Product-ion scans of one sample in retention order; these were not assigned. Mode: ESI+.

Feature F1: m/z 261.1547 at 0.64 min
# m/z,intensité
69.0750,0.083
84.0485,0.186
84.0856,0.067
86.1007,1.000
130.0525,0.160
130.0920,0.060
131.0034,0.045
148.0644,0.188
149.0169,0.041
167.0281,0.048
246.0920,0.108

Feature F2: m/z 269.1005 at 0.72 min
# m/z,intensité
91.0597,0.035
110.0383,0.043
110.0762,0.022
119.0433,0.023
123.0482,0.048
131.0061,0.039
136.0684,0.132
136.0784,0.144
137.0499,1.000
138.0532,0.063
149.0168,0.027
150.0588,0.063
165.0580,0.080
182.0836,0.021

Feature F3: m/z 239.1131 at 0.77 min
# m/z,intensité
84.0482,0.034
84.0869,0.110
91.0588,0.220
95.0543,0.054
119.0526,0.292
123.0487,0.304
136.0791,1.000
137.0811,0.040
147.0503,0.068
162.0579,0.056
165.0594,0.300
182.0829,0.068

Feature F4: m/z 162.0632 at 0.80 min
# m/z,intensité
79.0587,0.091
89.0426,0.334
91.0588,0.093
95.0536,0.065
104.0548,0.096
105.0493,0.160
106.0700,0.131
107.0533,0.281
115.0580,0.068
116.0529,1.000
117.0583,0.170
133.0571,0.160
134.0641,0.406
144.0505,0.488

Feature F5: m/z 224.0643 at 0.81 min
# m/z,intensité
89.0426,0.016
97.9737,0.012
106.0700,0.039
107.0542,0.039
116.0531,0.127
117.0603,0.015
119.0544,0.012
134.0641,0.270
136.0450,0.014
144.0486,0.204
145.0511,0.018
162.0584,1.000
163.0611,0.074
164.0383,0.058

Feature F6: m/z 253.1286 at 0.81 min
# m/z,intensité
103.0598,0.050
119.0505,0.049
120.0858,0.370
123.0488,0.042
133.0554,0.068
134.0630,0.056
136.0786,0.130
137.0500,1.000
138.0505,0.072
165.0577,0.080
205.9916,0.041

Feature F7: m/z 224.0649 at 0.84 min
# m/z,intensité
106.0694,0.033
107.0538,0.035
113.9650,0.028
116.0531,0.131
116.9756,0.029
134.0639,0.180
144.0476,0.130
162.0590,1.000
163.0627,0.120
164.0378,0.122
165.0420,0.027

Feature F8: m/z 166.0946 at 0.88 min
# m/z,intensité
77.0439,0.042
79.0590,0.044
91.0589,0.083
93.0743,0.061
95.0536,0.042
102.0512,0.014
103.0584,0.760
104.0620,0.063
105.0489,0.116
107.0537,0.022
118.0695,0.018
119.0769,0.021
120.0847,1.000
121.0880,0.076

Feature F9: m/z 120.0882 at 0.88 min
# m/z,intensité
77.0442,0.250
78.0486,0.059
91.0587,0.391
92.0610,0.035
93.0698,0.029
95.0532,0.242
96.0550,0.049
102.0514,0.098
103.0582,1.000
104.0614,0.076
105.0486,0.632
106.0510,0.064
118.0680,0.092

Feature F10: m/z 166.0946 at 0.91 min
# m/z,intensité
77.0437,0.045
79.0589,0.045
91.0587,0.083
93.0747,0.069
95.0538,0.050
102.0503,0.012
103.0584,0.789
104.0620,0.056
105.0488,0.116
107.0535,0.024
118.0691,0.018
119.0764,0.023
120.0848,1.000
121.0879,0.082

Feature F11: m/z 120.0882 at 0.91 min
# m/z,intensité
77.0435,0.260
80.0555,0.032
91.0584,0.441
92.0631,0.039
93.0647,0.032
95.0533,0.271
102.0500,0.063
103.0583,1.000
104.0613,0.060
105.0487,0.738
106.0508,0.038
118.0689,0.041
120.0847,0.223

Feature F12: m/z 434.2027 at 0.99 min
# m/z,intensité
127.0901,0.508
159.0604,0.277
169.1014,0.976
201.0728,1.000
240.1783,0.287
257.2011,0.188
266.1009,0.224
323.1586,0.408
324.1638,0.183
374.1679,0.276
375.1545,0.189
392.1785,0.492
416.1827,0.291
417.1656,0.209

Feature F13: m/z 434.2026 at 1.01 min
# m/z,intensité
127.0906,0.470
159.0634,0.276
169.1010,1.000
201.0722,0.670
240.1748,0.180
257.2019,0.203
272.1453,0.231
289.1731,0.185
306.1322,0.140
323.1579,0.350
374.1712,0.175
392.1809,0.393
416.1801,0.202
417.1640,0.131

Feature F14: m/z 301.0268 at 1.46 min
# m/z,intensité
107.0654,0.095
108.0730,0.186
132.1055,0.047
159.0787,0.052
169.0669,0.078
185.0862,0.451
186.0929,1.000
187.0955,0.055
204.0377,0.060
219.0443,0.048
221.0624,0.439
222.0669,0.079
223.0562,0.124

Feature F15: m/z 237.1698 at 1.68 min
# m/z,intensité
72.0863,0.099
84.0847,0.036
107.0314,0.037
107.0534,1.000
121.0688,0.092
149.0634,0.102
220.1368,0.211

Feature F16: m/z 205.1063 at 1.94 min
# m/z,intensité
91.0594,0.111
115.0583,0.192
117.0622,0.133
118.0689,0.974
119.0706,0.066
130.0687,0.164
132.0850,0.383
142.0690,0.250
143.0767,0.423
144.0845,0.443
146.0636,1.000
159.0952,0.181
170.0632,0.187
188.0743,0.167

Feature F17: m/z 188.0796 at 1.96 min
# m/z,intensité
91.0587,0.180
115.0584,0.313
116.0640,0.079
117.0615,0.145
118.0691,1.000
119.0729,0.039
141.0597,0.031
142.0688,0.241
143.0770,0.821
144.0844,0.362
145.0873,0.035
146.0640,0.401
155.0646,0.051
170.0636,0.094

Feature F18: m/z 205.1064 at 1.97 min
# m/z,intensité
91.0587,0.077
115.0575,0.192
117.0627,0.120
118.0692,1.000
130.0686,0.169
132.0847,0.313
142.0688,0.200
143.0760,0.500
144.0842,0.438
146.0640,0.979
147.0670,0.061
159.0959,0.193
170.0636,0.205
188.0741,0.150

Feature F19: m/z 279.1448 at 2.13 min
# m/z,intensité
70.0717,0.052
91.0585,0.138
116.0736,0.365
117.0726,0.045
119.0529,0.284
131.0049,0.042
136.0797,1.000
137.0807,0.050

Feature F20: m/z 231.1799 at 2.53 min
# m/z,intensité
70.0709,0.328
72.0855,1.000
73.0894,0.086
84.0863,0.050
86.1010,0.611
116.0738,0.844
117.0788,0.067
132.1046,0.108

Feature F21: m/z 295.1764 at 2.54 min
# m/z,intensité
69.0758,0.078
84.0840,0.089
86.1014,1.000
87.1027,0.072
123.0508,0.157
130.0899,0.062
136.0802,0.410
137.0606,0.049
137.0840,0.052
147.0448,0.089
147.1164,0.059
165.0579,0.170
182.0841,0.109

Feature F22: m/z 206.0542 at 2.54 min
# m/z,intensité
84.0874,0.047
103.0596,0.030
105.0358,0.032
105.0532,0.028
120.0855,0.091
121.0889,0.024
132.0482,0.843
133.0501,0.034
160.0424,0.132
174.9885,0.024
178.0253,0.019
178.0533,1.000
179.0570,0.065

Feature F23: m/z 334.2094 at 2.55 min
# m/z,intensité
74.0654,0.192
84.0485,0.089
112.0799,0.228
130.0905,1.000
131.0909,0.105
132.1044,0.183
157.1020,0.079
175.1121,0.299
187.1485,0.087
197.1318,0.075
203.1056,0.073
215.1416,0.084
233.1545,0.197
272.1648,0.094

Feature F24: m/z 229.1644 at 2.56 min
# m/z,intensité
70.0712,0.263
72.0863,0.106
86.1015,0.449
116.0748,1.000
117.0765,0.038
123.0487,0.058
149.0638,0.044
151.0470,0.029
172.9552,0.033

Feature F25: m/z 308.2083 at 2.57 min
# m/z,intensité
86.1020,0.048
129.1056,0.044
137.1114,1.000
138.1145,0.070
205.1724,0.043
220.1857,0.140
221.1685,0.401
222.1725,0.065
222.2003,0.048
262.1953,0.158
264.2101,0.647
265.2134,0.130
266.1880,0.370
290.1894,0.041

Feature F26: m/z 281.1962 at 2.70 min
# m/z,intensité
84.0856,0.049
86.1007,0.238
110.0754,0.032
137.0637,1.000
138.0668,0.097
225.0781,0.036

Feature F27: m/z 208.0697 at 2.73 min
# m/z,intensité
92.0537,0.018
106.0694,0.016
116.0531,0.097
117.0568,0.011
133.0568,0.011
134.0638,0.145
144.0485,0.227
145.0521,0.012
148.0427,0.062
162.0587,1.000
163.0618,0.074

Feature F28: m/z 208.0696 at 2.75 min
# m/z,intensité
89.0433,0.013
92.0543,0.025
106.0695,0.015
107.0536,0.011
116.0536,0.133
117.0578,0.012
134.0639,0.176
135.0674,0.011
144.0484,0.258
145.0516,0.020
148.0430,0.087
162.0587,1.000
163.0621,0.067

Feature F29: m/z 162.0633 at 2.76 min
# m/z,intensité
79.0585,0.026
89.0430,0.376
90.0459,0.028
91.0585,0.033
105.0500,0.041
106.0700,0.057
107.0534,0.147
116.0536,1.000
117.0587,0.093
133.0557,0.084
134.0638,0.355
135.0661,0.025
144.0487,0.613
145.0530,0.063

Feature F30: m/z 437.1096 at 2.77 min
# m/z,intensité
162.0585,0.234
163.0626,0.026
190.0540,0.043
208.0630,0.040
230.0454,1.000
231.0487,0.111
232.0510,0.011
238.0431,0.015
246.0113,0.021
256.0532,0.016
264.0201,0.056
282.0311,0.128
283.0353,0.019
300.0404,0.022

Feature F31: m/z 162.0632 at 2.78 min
# m/z,intensité
79.0588,0.039
89.0432,0.528
90.0448,0.042
105.0489,0.062
106.0701,0.081
107.0532,0.160
116.0534,1.000
117.0592,0.134
133.0565,0.073
134.0640,0.377
135.0673,0.038
144.0484,0.591
145.0546,0.076
148.0426,0.033

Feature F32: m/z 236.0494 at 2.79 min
# m/z,intensité
110.0753,0.104
116.0538,0.176
134.0649,0.121
144.0481,0.175
162.0590,1.000
163.0600,0.111
174.0270,0.061
192.0354,0.086
205.9906,0.079
208.0303,0.067
210.0461,0.153
218.0166,0.068
220.0322,0.088
228.0573,0.089

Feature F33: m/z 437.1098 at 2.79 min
# m/z,intensité
110.0736,0.046
162.0581,0.225
163.0623,0.038
166.0574,0.023
190.0533,0.035
208.0660,0.032
230.0461,1.000
231.0492,0.120
246.0067,0.038
264.0215,0.064
282.0306,0.156
300.0397,0.024
365.0705,0.028
411.0786,0.040

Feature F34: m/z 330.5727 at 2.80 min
# m/z,intensité
134.0651,0.068
162.0583,1.000
163.0629,0.073
190.0538,0.065
210.0480,0.097
220.0330,0.141
229.1581,0.142
238.0421,0.143
246.0120,0.147
254.0378,0.179
256.0543,0.167
264.0189,0.237
282.0291,0.512
283.0294,0.096

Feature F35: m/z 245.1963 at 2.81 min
# m/z,intensité
69.0727,0.069
84.0852,0.070
86.1015,1.000
87.1035,0.042
162.0580,0.201
174.0272,0.047
192.0398,0.052
209.0993,0.044
210.0481,0.137
218.0145,0.037
220.0304,0.042
238.0412,0.076

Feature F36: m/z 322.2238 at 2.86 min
# m/z,intensité
86.1011,0.090
110.0725,0.134
151.1268,1.000
234.2009,0.238
235.1848,0.407
236.1861,0.113
236.2159,0.208
276.2093,0.142
278.1370,0.223
278.2249,0.919
279.2264,0.122
280.1707,0.165
280.2021,0.430
281.2133,0.112

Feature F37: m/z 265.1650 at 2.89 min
# m/z,intensité
70.0711,0.061
72.0863,0.253
93.0715,0.028
103.0592,0.093
105.0486,0.027
116.0757,0.191
117.0378,0.035
120.0849,1.000
121.0886,0.094
145.0312,0.055
166.0896,0.093
177.0582,0.096
221.0601,0.074
247.0742,0.072

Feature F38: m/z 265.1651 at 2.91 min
# m/z,intensité
70.0723,0.080
72.0864,0.170
103.0587,0.112
110.0749,0.085
116.0754,0.200
120.0848,1.000
121.0884,0.075
145.0701,0.030
166.0899,0.089
177.0642,0.042
221.0592,0.036

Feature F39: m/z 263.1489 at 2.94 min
# m/z,intensité
70.0701,0.159
72.0847,0.045
86.1012,0.048
91.0576,0.042
93.0744,0.034
103.0592,0.116
110.0732,0.039
116.0741,0.175
120.0851,1.000
121.0886,0.081
145.0325,0.039
161.1369,0.033

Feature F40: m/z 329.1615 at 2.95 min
# m/z,intensité
86.1001,0.075
91.0572,0.034
103.0579,0.085
110.0766,0.029
120.0849,1.000
121.0891,0.105
123.0460,0.031
129.1054,0.035
136.0806,0.124
147.0492,0.028
165.0578,0.063
173.1328,0.050
185.1665,0.028
187.1492,0.043

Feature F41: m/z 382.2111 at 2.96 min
# m/z,intensité
86.1012,0.257
110.0749,1.000
120.0844,0.106
136.0791,0.116
138.0696,0.145
147.1163,0.084
159.0956,0.172
178.1374,0.505
182.0855,0.072
223.1581,0.693
224.1611,0.097
251.1543,0.174
269.1139,0.083
338.2147,0.074

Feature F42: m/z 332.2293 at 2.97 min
# m/z,intensité
70.0716,0.056
72.0857,0.116
86.1014,0.042
101.0756,0.130
110.0728,0.065
120.0838,0.116
121.0818,0.049
128.1095,0.124
129.1080,0.141
130.0890,0.044
167.0739,0.057
173.1319,1.000
174.1352,0.054
187.1490,0.064

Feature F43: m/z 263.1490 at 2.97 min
# m/z,intensité
84.0865,0.049
93.0739,0.053
103.0593,0.105
110.0750,0.064
116.0758,0.172
120.0841,1.000
121.0872,0.068

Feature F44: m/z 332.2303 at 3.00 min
# m/z,intensité
86.1015,0.078
105.0617,0.267
110.0746,0.084
128.1122,0.077
129.1028,0.082
132.0486,1.000
133.0529,0.127
141.1042,0.092
173.1321,0.432
216.1159,0.107
225.1062,0.064
244.1116,0.245
313.0939,0.081
330.1249,0.428

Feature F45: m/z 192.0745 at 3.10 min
# m/z,intensité
91.0594,0.015
104.0540,0.021
117.0629,0.013
118.0685,0.063
128.0535,0.450
129.0535,0.044
132.0485,0.161
133.0507,0.012
135.0486,0.011
146.0638,1.000
147.0674,0.086

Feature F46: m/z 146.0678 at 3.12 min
# m/z,intensité
77.0438,0.023
91.0585,0.182
92.0605,0.015
95.0535,0.024
101.0430,0.034
102.0382,0.015
103.0592,0.029
105.0488,0.067
117.0625,0.082
118.0703,0.048
119.0529,0.034
128.0532,1.000
129.0505,0.318
130.0463,0.042

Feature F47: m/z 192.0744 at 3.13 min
# m/z,intensité
91.0588,0.022
104.0534,0.019
118.0691,0.058
128.0534,0.498
129.0545,0.047
132.0483,0.181
133.0513,0.013
146.0639,1.000
147.0671,0.070

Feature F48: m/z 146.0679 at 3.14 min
# m/z,intensité
75.0276,0.020
77.0440,0.025
91.0588,0.187
95.0539,0.033
101.0428,0.047
103.0579,0.029
105.0489,0.105
117.0610,0.113
118.0677,0.055
119.0539,0.025
128.0535,1.000
129.0505,0.366
130.0481,0.065
132.0470,0.020

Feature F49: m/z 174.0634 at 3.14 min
# m/z,intensité
91.0585,0.099
102.0507,0.033
104.0549,0.156
105.0478,0.046
118.0698,0.087
122.0235,0.047
128.0538,1.000
129.0517,0.137
130.0665,0.038
132.0482,0.302
133.0533,0.042
146.0645,0.707
147.0660,0.069

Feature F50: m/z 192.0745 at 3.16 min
# m/z,intensité
91.0584,0.026
104.0539,0.028
105.0493,0.012
118.0695,0.066
128.0534,0.550
129.0525,0.042
132.0484,0.215
133.0510,0.015
146.0638,1.000
147.0671,0.071

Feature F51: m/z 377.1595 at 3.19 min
# m/z,intensité
86.1003,0.046
110.0759,0.046
120.0838,0.048
136.0824,0.026
147.1174,0.027
172.0909,0.110
198.0679,0.034
200.0838,0.046
201.0921,0.023
216.0790,0.119
217.0825,0.021
243.0901,1.000
244.0930,0.127
359.1375,0.034

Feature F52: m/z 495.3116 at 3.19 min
# m/z,intensité
100.0799,0.138
112.1161,0.248
129.1430,0.159
155.1217,0.323
225.0951,0.183
253.0872,0.146
350.1764,0.154
421.2140,0.293
452.2553,0.353
453.2640,0.134
466.2713,1.000
467.2758,0.364
478.2712,0.374
479.2742,0.172

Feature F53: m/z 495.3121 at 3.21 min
# m/z,intensité
100.0798,0.150
112.1162,0.286
129.1428,0.162
155.1216,0.399
225.0944,0.281
253.0883,0.124
350.1776,0.198
421.2141,0.389
422.2182,0.134
452.2557,0.310
466.2712,1.000
467.2747,0.351
478.2719,0.470
479.2761,0.147

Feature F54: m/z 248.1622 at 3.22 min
# m/z,intensité
84.0854,0.137
91.0583,0.075
107.0535,0.105
112.1163,0.216
113.0752,0.111
119.0522,0.081
120.0602,0.095
131.0535,0.126
155.1218,0.530
179.0879,0.075
182.0748,0.083
210.0701,0.156
225.0937,1.000
226.0973,0.121

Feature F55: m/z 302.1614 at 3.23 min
# m/z,intensité
110.0757,0.081
115.0586,0.056
120.0843,0.057
125.0749,0.055
130.0708,0.132
132.0841,0.370
142.0680,0.083
144.0825,0.099
159.0958,1.000
160.0977,0.080
170.0621,0.158
171.0807,0.062
231.1239,0.171
285.1300,0.067

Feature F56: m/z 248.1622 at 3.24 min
# m/z,intensité
84.0847,0.168
91.0585,0.143
103.0587,0.092
104.0660,0.092
107.0536,0.153
112.1166,0.246
113.0750,0.135
119.0533,0.113
131.0516,0.125
155.1221,0.677
182.0761,0.095
210.0701,0.204
225.0942,1.000
226.0972,0.188

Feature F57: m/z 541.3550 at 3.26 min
# m/z,intensité
86.1000,0.110
112.1163,0.205
129.1426,0.171
151.0790,0.121
191.0739,1.000
192.0757,0.168
206.1192,0.144
213.1613,0.106
247.1464,0.110
248.1333,0.165
277.1932,0.105
319.2050,0.181
377.2566,0.548
378.2592,0.127

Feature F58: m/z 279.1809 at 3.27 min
# m/z,intensité
69.0755,0.070
86.1010,1.000
110.0769,0.038
120.0840,0.522
130.0692,0.038
166.0890,0.123
191.0706,0.047

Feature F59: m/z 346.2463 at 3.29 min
# m/z,intensité
74.0661,0.087
84.0480,0.035
86.1014,0.314
101.0752,0.082
120.0862,0.040
124.1176,0.035
126.0958,0.037
130.0904,0.033
142.1267,0.250
143.1214,0.094
169.1357,0.035
187.1473,1.000
188.1513,0.077
245.1894,0.036

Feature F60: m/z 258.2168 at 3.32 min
# m/z,intensité
79.0586,0.032
81.0729,0.058
93.0756,0.034
95.0897,0.040
110.0783,0.036
120.0841,0.073
121.0686,0.044
123.0872,0.039
130.0673,0.038
222.1892,0.350
223.1929,0.049
240.1989,1.000
241.2003,0.091

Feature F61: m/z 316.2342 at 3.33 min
# m/z,intensité
86.1010,1.000
87.1062,0.072
110.0777,0.045
120.0853,0.087
132.1067,0.050
157.1369,0.889
158.1424,0.120
175.1219,0.050
185.1314,0.103
223.0355,0.059
234.1259,0.045

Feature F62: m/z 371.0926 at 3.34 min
# m/z,intensité
86.1025,0.055
110.0763,0.062
120.0856,0.048
129.1049,0.045
169.1393,0.045
187.0118,0.091
196.1470,0.080
197.1317,0.060
205.0199,0.470
223.0305,0.954
224.0352,0.110
241.0412,1.000
242.0421,0.098
259.0517,0.143

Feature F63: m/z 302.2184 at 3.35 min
# m/z,intensité
69.0745,0.040
84.0859,0.070
86.1012,1.000
110.0749,0.041
120.0848,0.124
121.0696,0.042
129.1080,0.058
132.1050,0.136
143.1215,0.882
144.1247,0.060
166.9826,0.063
189.1273,0.058
195.0127,0.046
208.9908,0.057

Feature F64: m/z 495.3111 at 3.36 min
# m/z,intensité
112.1174,0.104
136.0806,0.094
155.1207,0.222
229.2076,0.199
251.0743,0.214
265.0893,0.629
266.0915,0.098
322.1491,0.082
450.2376,0.089
452.2586,0.126
464.2556,0.151
466.2727,0.205
478.2738,0.088
493.2824,1.000

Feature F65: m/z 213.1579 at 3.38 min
# m/z,intensité
79.0590,0.178
81.0727,0.091
83.0521,0.052
91.0572,0.103
93.0727,0.196
105.0492,0.077
107.0886,0.155
133.1046,0.073
135.1207,1.000
136.1252,0.083
149.1370,0.061
149.9449,0.048

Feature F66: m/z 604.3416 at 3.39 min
# m/z,intensité
150.0963,0.374
180.1064,0.265
206.1212,0.678
275.1783,0.441
366.2222,0.149
384.2312,0.256
425.2469,0.241
454.2724,0.259
520.2807,1.000
521.2813,0.307
532.2819,0.201
550.2921,0.619
551.2951,0.246
586.3120,0.231

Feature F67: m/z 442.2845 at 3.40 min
# m/z,intensité
72.0859,0.044
107.0533,0.108
149.0634,0.045
205.1368,0.180
206.1209,1.000
207.1242,0.140
220.1363,0.069
223.1473,0.044
276.2101,0.128
277.1945,0.161
278.1978,0.034
294.2202,0.110
425.2455,0.092
426.2487,0.027

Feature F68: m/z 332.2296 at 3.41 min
# m/z,intensité
84.0883,0.038
86.1006,0.391
87.0597,0.074
120.0823,0.055
128.1110,0.087
132.1060,0.120
145.1029,0.034
173.1329,1.000
174.1354,0.095
201.1275,0.035
219.1362,0.102
245.1831,0.034

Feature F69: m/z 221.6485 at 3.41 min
# m/z,intensité
72.0860,0.031
100.0796,0.026
105.0493,0.029
107.0531,1.000
108.0560,0.062
116.0535,0.029
121.0696,0.028
134.0639,0.044
144.0479,0.052
148.0453,0.021
149.0641,0.027
162.0585,0.337
163.0621,0.039
206.1201,0.196

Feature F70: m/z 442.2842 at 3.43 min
# m/z,intensité
72.0863,0.054
107.0534,0.120
112.1163,0.023
149.0634,0.051
205.1367,0.178
206.1209,1.000
207.1240,0.140
220.1364,0.069
223.1476,0.040
276.2097,0.111
277.1944,0.160
278.1968,0.031
294.2203,0.100
425.2458,0.076

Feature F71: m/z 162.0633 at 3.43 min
# m/z,intensité
89.0424,0.415
90.0423,0.047
92.0538,0.102
94.0701,0.071
95.0532,0.050
107.0535,0.052
116.0532,1.000
117.0571,0.119
120.0478,0.122
129.0498,0.042
134.0647,0.073
135.0677,0.058
144.0490,0.468

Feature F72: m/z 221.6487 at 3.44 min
# m/z,intensité
72.0844,0.012
105.0479,0.015
106.0699,0.011
107.0534,0.190
108.0558,0.017
116.0537,0.085
134.0638,0.126
135.0688,0.011
144.0484,0.172
145.0504,0.018
148.0427,0.083
162.0587,1.000
163.0620,0.084
206.1215,0.047

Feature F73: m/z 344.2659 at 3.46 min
# m/z,intensité
70.0713,0.099
72.0859,0.163
86.1014,1.000
87.1032,0.047
120.0841,0.071
132.1062,0.057
183.1525,0.056
185.1691,0.462
186.1719,0.059
187.1469,0.058
213.1640,0.062
229.1585,0.294
230.1573,0.044
245.1865,0.067

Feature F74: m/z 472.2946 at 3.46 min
# m/z,intensité
137.0640,0.182
205.1361,0.161
206.1207,0.861
207.1246,0.150
235.1473,0.171
236.1310,1.000
237.1347,0.140
276.2091,0.146
277.1938,0.162
294.2198,0.113
306.2208,0.161
307.2043,0.199
324.2303,0.136
455.2566,0.192

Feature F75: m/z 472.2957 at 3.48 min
# m/z,intensité
137.0634,0.256
205.1367,0.152
206.1204,1.000
207.1235,0.136
235.1465,0.185
236.1310,0.949
237.1342,0.168
276.2094,0.120
277.1937,0.178
294.2208,0.119
306.2205,0.151
307.2047,0.148
324.2291,0.098
455.2557,0.175

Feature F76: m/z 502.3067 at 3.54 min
# m/z,intensité
72.0858,0.055
137.0643,0.270
179.0728,0.045
235.1472,0.181
236.1317,1.000
237.1352,0.182
250.1499,0.065
253.1583,0.067
279.1360,0.042
306.2213,0.166
307.2066,0.202
308.2097,0.048
324.2305,0.149
485.2625,0.113

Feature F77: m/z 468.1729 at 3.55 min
# m/z,intensité
86.1007,0.272
107.0531,0.213
110.0750,0.210
137.0653,0.275
147.1171,0.204
159.0962,0.246
170.0666,0.182
177.0583,0.284
206.1204,1.000
236.1308,0.722
250.1490,0.316
277.1971,0.250
324.2360,0.179
455.2562,0.669

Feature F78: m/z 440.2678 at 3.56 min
# m/z,intensité
72.0861,0.080
86.1009,0.090
119.0524,0.086
147.0480,0.949
148.0515,0.100
203.1214,0.139
204.1049,0.357
205.1368,0.114
206.1207,1.000
207.1237,0.163
220.1365,0.135
274.1950,0.100
277.1938,0.270
294.2212,0.339

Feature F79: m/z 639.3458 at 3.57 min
# m/z,intensité
116.0744,0.428
120.0859,0.273
263.1419,1.000
265.1570,0.249
279.1364,0.315
293.1515,0.465
295.1685,0.636
296.1697,0.228
313.1772,0.485
323.1628,0.551
331.1902,0.286
359.1847,0.299
440.2213,0.296
470.2282,0.227

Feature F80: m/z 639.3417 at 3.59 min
# m/z,intensité
116.0742,0.367
120.0845,0.216
218.1051,0.257
263.1417,1.000
265.1581,0.337
279.1360,0.323
293.1516,0.254
295.1678,0.681
313.1788,0.685
323.1624,0.479
331.1885,0.493
341.1738,0.357
359.1830,0.220
440.2199,0.209

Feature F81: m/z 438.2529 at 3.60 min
# m/z,intensité
119.0535,0.057
147.0480,1.000
148.0510,0.076
201.0586,0.059
203.1210,0.051
204.1054,0.577
205.1079,0.075
206.1203,0.061
221.1315,0.073
275.1790,0.192
277.1942,0.041
292.2048,0.508
293.2090,0.125
323.0964,0.096

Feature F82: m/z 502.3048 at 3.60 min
# m/z,intensité
70.0709,0.078
86.1013,0.133
110.0766,0.062
120.0842,0.202
137.0633,0.311
215.1415,0.093
229.1587,0.347
236.1311,1.000
237.1368,0.171
249.1266,0.073
250.1469,0.217
307.2018,0.107
485.2653,0.425
486.2678,0.131

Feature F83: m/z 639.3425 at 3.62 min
# m/z,intensité
116.0746,0.310
120.0850,0.299
218.1057,0.325
236.1155,0.265
263.1422,1.000
265.1573,0.419
279.1367,0.344
293.1533,0.380
295.1685,0.760
313.1781,0.663
323.1631,0.520
331.1893,0.475
341.1742,0.362
470.2301,0.279

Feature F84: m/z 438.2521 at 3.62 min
# m/z,intensité
72.0861,0.065
120.0857,0.067
147.0470,1.000
148.0518,0.082
204.1053,0.703
205.1073,0.100
206.1213,0.145
275.1790,0.223
291.0678,0.117
292.2032,0.413
323.0970,0.085
348.1260,0.224
419.1977,0.113
436.2260,0.185

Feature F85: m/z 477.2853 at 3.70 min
# m/z,intensité
86.1004,0.092
101.0764,0.026
116.0745,0.323
117.0779,0.027
120.0849,0.417
121.0880,0.061
142.1270,0.044
187.1476,1.000
188.1494,0.102
215.1423,0.265
216.1445,0.045
263.1421,0.316
264.1445,0.046
354.2299,0.047

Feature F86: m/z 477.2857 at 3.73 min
# m/z,intensité
86.1006,0.074
101.0748,0.026
116.0750,0.323
117.0798,0.021
120.0849,0.380
121.0881,0.035
142.1268,0.054
175.1134,0.031
187.1477,1.000
188.1517,0.107
215.1414,0.231
216.1436,0.031
263.1422,0.293
264.1443,0.048

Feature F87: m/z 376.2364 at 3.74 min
# m/z,intensité
70.0700,0.074
72.0849,0.115
86.1007,0.361
104.0585,0.076
120.0854,1.000
121.0872,0.059
169.1387,0.057
172.1201,0.192
185.1668,0.069
217.1381,0.063
219.1525,0.081
229.1558,0.100
263.1441,0.270
279.1786,0.086

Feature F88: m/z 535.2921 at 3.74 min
# m/z,intensité
86.0994,0.182
112.0803,0.087
116.0747,0.429
120.0852,0.403
130.0900,0.122
132.0697,0.526
136.0809,0.090
225.1623,0.295
243.1724,0.120
245.1528,1.000
253.1572,0.160
263.1436,0.714
264.1473,0.095
273.1485,0.289

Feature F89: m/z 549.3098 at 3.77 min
# m/z,intensité
100.0804,0.115
116.0750,0.327
120.0853,0.276
144.1058,0.094
146.0851,1.000
239.1795,0.332
241.1581,0.078
259.1685,0.683
260.1687,0.102
263.1438,0.576
264.1435,0.118
267.1705,0.093
287.1637,0.430
288.1640,0.070

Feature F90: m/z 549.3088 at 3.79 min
# m/z,intensité
86.1012,0.086
100.0802,0.118
116.0753,0.325
120.0848,0.219
146.0851,1.000
147.0898,0.092
239.1787,0.351
240.1809,0.067
259.1684,0.996
260.1711,0.134
263.1426,0.583
267.1726,0.097
287.1640,0.447
288.1645,0.077

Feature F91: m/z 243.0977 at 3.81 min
# m/z,intensité
103.0564,0.048
130.0688,0.092
145.0801,0.176
157.0686,0.059
170.0742,0.261
172.0901,1.000
173.0951,0.066
190.1017,0.049
197.0887,0.045
198.0698,0.792
199.0730,0.093
200.0851,0.112
216.0801,0.602
217.0830,0.058

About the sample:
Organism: Mus musculus
Mass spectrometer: impact
Study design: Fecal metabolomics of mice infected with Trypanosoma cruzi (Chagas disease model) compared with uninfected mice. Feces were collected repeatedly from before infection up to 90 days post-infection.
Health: Chagas disease (infected)
Treatment: Trypanosoma cruzi infection (CL+Luc)
Method: LC-MS C18 positive ESI, maXis Impact
Infection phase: post
Time: day 90 post-infection
Extract: 50% methanol
Latitude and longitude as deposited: 32.84 N, 117.26 W
Material: feces
Keywords: Chagas, fecal, Trypanosoma cruzi
